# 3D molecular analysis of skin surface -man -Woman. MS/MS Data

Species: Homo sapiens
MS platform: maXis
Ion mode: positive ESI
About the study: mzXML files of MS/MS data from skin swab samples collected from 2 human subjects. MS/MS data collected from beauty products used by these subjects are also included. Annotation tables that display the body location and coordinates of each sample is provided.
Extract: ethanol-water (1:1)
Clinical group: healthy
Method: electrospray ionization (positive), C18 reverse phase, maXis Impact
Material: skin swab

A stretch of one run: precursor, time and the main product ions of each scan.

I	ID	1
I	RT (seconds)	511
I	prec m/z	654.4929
#m/z (Th),Abundance
620.401,100
651.454,47
620.912,39
621.404,33
651.896,28
598.888,26
652.420,23
647.742,22
642.672,21
621.906,21
295.188,19
585.380,19
231.110,18
521.096,17
438.776,17
551.300,17
599.897,17
652.913,17
576.917,16
297.909,16
454.259,16
226.947,16
610.375,16
632.895,15
276.298,14
303.201,14
507.292,14
135.116,14
335.122,14
411.364,14
650.901,14
313.271,14
598.043,13
651.418,13
652.186,13
576.879,13
END

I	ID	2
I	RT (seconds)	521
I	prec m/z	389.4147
#m/z (Th),Abundance
255.269,100
197.227,79
141.164,53
149.023,45
313.309,42
99.131,21
128.152,21
172.107,21
306.970,19
117.091,19
237.182,19
256.273,19
108.857,18
254.827,18
99.077,17
167.041,17
229.069,17
310.203,17
127.152,17
272.925,17
314.312,17
125.129,16
213.221,16
115.075,16
371.354,16
113.132,15
198.229,15
111.082,14
150.028,14
387.224,14
331.319,13
347.293,11
348.295,11
387.009,11
348.351,11
387.158,9
END

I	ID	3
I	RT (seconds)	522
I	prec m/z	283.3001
#m/z (Th),Abundance
237.221,100
219.212,83
135.117,79
125.098,47
195.184,39
111.115,34
149.133,33
195.204,32
150.133,29
108.086,29
123.118,28
170.082,27
88.945,26
237.154,24
220.214,23
281.128,23
121.100,22
177.159,22
124.129,21
191.179,21
107.081,21
97.099,19
281.212,19
98.105,18
125.997,13
149.899,9
END

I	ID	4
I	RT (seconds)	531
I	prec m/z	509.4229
#m/z (Th),Abundance
507.335,100
223.127,96
499.364,93
477.563,77
507.791,74
327.192,69
416.360,69
498.390,69
227.188,67
506.352,67
507.379,66
167.193,63
135.077,61
359.195,60
429.184,59
444.243,59
199.102,57
270.979,56
286.214,56
490.293,56
499.871,54
494.400,51
507.248,49
294.089,47
373.055,47
373.136,46
506.146,46
283.122,44
END

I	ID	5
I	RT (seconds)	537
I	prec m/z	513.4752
#m/z (Th),Abundance
166.086,100
457.323,90
311.990,89
142.936,85
389.106,84
378.339,70
362.153,67
443.085,67
359.039,66
407.855,66
268.794,62
451.367,62
227.127,61
493.381,61
312.180,59
381.294,59
416.315,59
469.356,59
505.581,59
317.037,57
491.933,56
472.374,52
376.958,51
399.976,51
425.025,51
426.183,49
471.358,49
428.878,46
483.367,44
END

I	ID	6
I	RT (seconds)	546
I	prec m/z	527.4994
#m/z (Th),Abundance
525.288,100
88.921,62
256.970,59
461.367,58
368.949,50
279.942,49
227.203,47
233.111,43
464.162,43
245.193,41
485.343,40
488.325,40
233.792,37
325.961,37
412.333,36
426.327,36
525.408,35
333.183,34
362.317,34
402.300,33
426.874,32
448.662,32
283.255,31
525.371,31
522.970,30
270.972,29
525.339,29
226.948,28
524.418,28
END

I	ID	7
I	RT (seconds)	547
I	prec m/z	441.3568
#m/z (Th),Abundance
439.243,100
135.002,71
439.270,70
356.849,69
438.485,69
244.993,63
439.343,61
270.124,60
345.201,54
439.519,53
408.354,49
429.868,49
396.391,44
309.205,41
439.165,41
439.194,31
436.803,23
END

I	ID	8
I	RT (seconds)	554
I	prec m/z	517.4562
#m/z (Th),Abundance
315.058,100
515.440,65
515.493,64
515.457,49
233.165,48
312.101,48
271.022,47
281.309,47
294.994,45
234.150,42
252.925,41
377.114,40
389.179,40
383.362,39
233.157,37
135.028,36
379.177,36
381.346,36
413.850,36
507.306,35
183.913,34
429.366,34
383.990,33
500.390,29
184.924,28
233.146,28
430.819,28
515.741,28
226.985,28
311.065,28
314.084,28
478.521,28
END

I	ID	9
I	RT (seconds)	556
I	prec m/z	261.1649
#m/z (Th),Abundance
259.167,100
97.023,95
113.011,95
225.193,95
133.031,93
153.145,91
174.088,88
184.170,83
187.039,67
END

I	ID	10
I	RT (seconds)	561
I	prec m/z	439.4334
#m/z (Th),Abundance
437.311,100
324.959,23
196.999,19
436.497,17
301.055,16
289.035,14
371.231,14
422.457,14
315.066,14
430.274,14
322.982,12
381.365,12
287.056,11
342.353,11
401.892,11
276.857,10
273.104,9
130.009,8
117.070,6
END

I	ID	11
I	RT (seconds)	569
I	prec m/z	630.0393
#m/z (Th),Abundance
173.152,100
627.369,72
214.153,51
243.176,45
627.482,40
427.298,39
543.396,37
272.193,37
115.112,34
487.317,34
596.405,34
360.239,29
558.472,28
445.307,28
359.254,27
247.018,26
132.957,25
485.354,25
627.067,24
627.919,24
272.139,24
301.218,24
330.242,24
427.807,23
93.867,22
446.299,22
206.140,22
626.474,22
94.079,22
314.307,21
432.355,21
569.303,21
END

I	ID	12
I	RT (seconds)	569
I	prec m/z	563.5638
#m/z (Th),Abundance
255.266,100
561.406,68
117.091,49
313.308,44
294.933,33
251.177,27
559.037,27
264.210,26
312.320,25
359.032,25
390.941,24
298.270,23
125.129,23
250.188,23
314.314,23
256.273,22
430.404,20
135.007,19
142.170,19
479.245,19
233.171,19
560.901,19
175.131,19
197.227,19
223.135,19
325.300,19
395.934,19
427.836,19
559.875,18
215.020,17
219.140,17
430.904,17
561.344,17
313.344,17
141.166,16
234.827,16
END

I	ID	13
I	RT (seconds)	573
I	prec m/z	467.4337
#m/z (Th),Abundance
226.956,100
441.270,100
464.270,100
338.886,93
465.372,84
157.096,82
356.053,81
393.295,79
465.180,79
253.140,76
352.389,75
442.228,73
270.995,70
402.261,70
291.144,69
405.966,67
465.244,67
422.384,66
434.752,66
444.306,66
314.999,64
409.671,63
465.300,63
265.964,61
297.989,60
298.205,60
333.900,60
359.018,60
146.935,58
408.279,58
135.003,55
270.969,54
292.065,54
320.270,54
200.898,52
END

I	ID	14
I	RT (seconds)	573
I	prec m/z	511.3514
#m/z (Th),Abundance
142.938,100
341.705,11
450.211,10
372.959,10
509.387,10
144.934,9
101.910,9
508.344,9
490.818,8
212.937,8
391.285,8
200.954,7
315.000,7
466.370,7
509.301,7
309.987,7
145.109,7
283.293,7
142.960,6
134.998,6
331.171,6
509.254,6
173.067,5
270.974,5
99.123,4
143.007,2
END

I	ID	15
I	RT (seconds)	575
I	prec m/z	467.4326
#m/z (Th),Abundance
350.781,100
265.957,98
434.270,89
294.939,88
464.360,79
181.096,77
226.948,77
219.214,76
315.003,74
447.500,74
465.193,74
270.999,70
217.133,68
265.931,68
429.312,65
195.065,61
206.007,59
369.130,58
180.080,55
408.902,52
412.867,48
129.984,45
363.800,42
462.950,41
END

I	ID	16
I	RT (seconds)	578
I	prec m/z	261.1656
#m/z (Th),Abundance
203.926,100
259.107,92
221.180,78
END

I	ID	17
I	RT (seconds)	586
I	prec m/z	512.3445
#m/z (Th),Abundance
142.937,100
144.935,14
469.325,14
198.199,12
175.145,10
252.185,10
470.343,9
482.333,9
329.172,9
355.727,9
510.441,8
270.970,8
303.948,8
317.258,8
379.906,8
509.426,8
361.005,8
471.317,8
481.861,8
173.141,7
313.297,7
378.914,7
477.799,7
242.930,6
425.175,6
510.343,6
470.307,6
266.731,5
END

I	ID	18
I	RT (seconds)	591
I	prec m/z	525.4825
#m/z (Th),Abundance
522.357,100
158.915,98
371.255,96
464.905,87
523.244,87
522.971,85
397.188,83
135.000,81
381.296,75
458.453,75
523.577,75
433.230,73
360.910,71
256.967,69
271.327,69
315.004,69
391.911,63
495.405,63
435.416,62
130.041,60
511.273,58
304.962,56
270.976,50
523.021,31
459.301,23
523.363,15
165.118,10
END

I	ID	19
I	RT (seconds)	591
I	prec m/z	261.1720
#m/z (Th),Abundance
259.080,100
122.081,48
252.729,43
97.918,36
122.924,34
259.147,33
END

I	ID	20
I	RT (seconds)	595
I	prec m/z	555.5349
#m/z (Th),Abundance
553.430,100
511.281,75
142.935,51
553.927,44
188.064,32
360.037,32
432.158,28
312.994,27
350.904,25
552.339,25
302.299,24
392.928,24
272.784,23
416.986,23
373.252,22
226.942,21
285.242,21
512.256,21
135.005,20
519.101,20
520.321,20
553.362,20
430.893,19
202.979,18
316.220,18
333.159,18
314.665,17
417.991,17
553.253,17
327.653,16
377.744,16
509.430,16
513.290,16
506.599,15
508.487,15
552.635,15
END

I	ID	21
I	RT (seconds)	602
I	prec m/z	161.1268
#m/z (Th),Abundance
146.088,100
147.091,89
145.085,69
118.068,65
125.985,59
147.108,49
130.058,46
131.141,23
END

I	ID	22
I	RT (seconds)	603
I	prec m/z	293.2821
#m/z (Th),Abundance
160.133,100
167.216,27
291.092,18
230.862,18
161.140,13
162.213,10
188.146,3
END

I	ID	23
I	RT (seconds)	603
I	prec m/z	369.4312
#m/z (Th),Abundance
269.268,100
324.337,90
253.206,84
367.331,74
131.084,71
158.098,69
326.935,67
145.097,66
219.771,64
148.128,59
364.004,57
101.966,53
278.041,52
268.253,36
END

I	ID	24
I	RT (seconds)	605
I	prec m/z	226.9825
#m/z (Th),Abundance
158.963,100
186.982,67
134.843,59
157.049,59
156.078,57
115.963,56
116.947,54
157.086,53
182.083,53
209.098,53
132.082,51
129.975,47
134.029,38
147.950,36
END

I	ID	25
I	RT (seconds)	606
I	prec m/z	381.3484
#m/z (Th),Abundance
175.959,100
214.257,83
338.349,83
379.216,77
379.347,77
END

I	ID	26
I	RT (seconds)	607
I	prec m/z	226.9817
#m/z (Th),Abundance
158.962,100
116.021,61
90.980,60
198.114,53
160.113,52
163.966,52
225.136,50
118.059,45
183.992,43
184.984,40
202.027,39
204.029,39
183.089,36
216.093,23
161.967,18
196.103,14
END
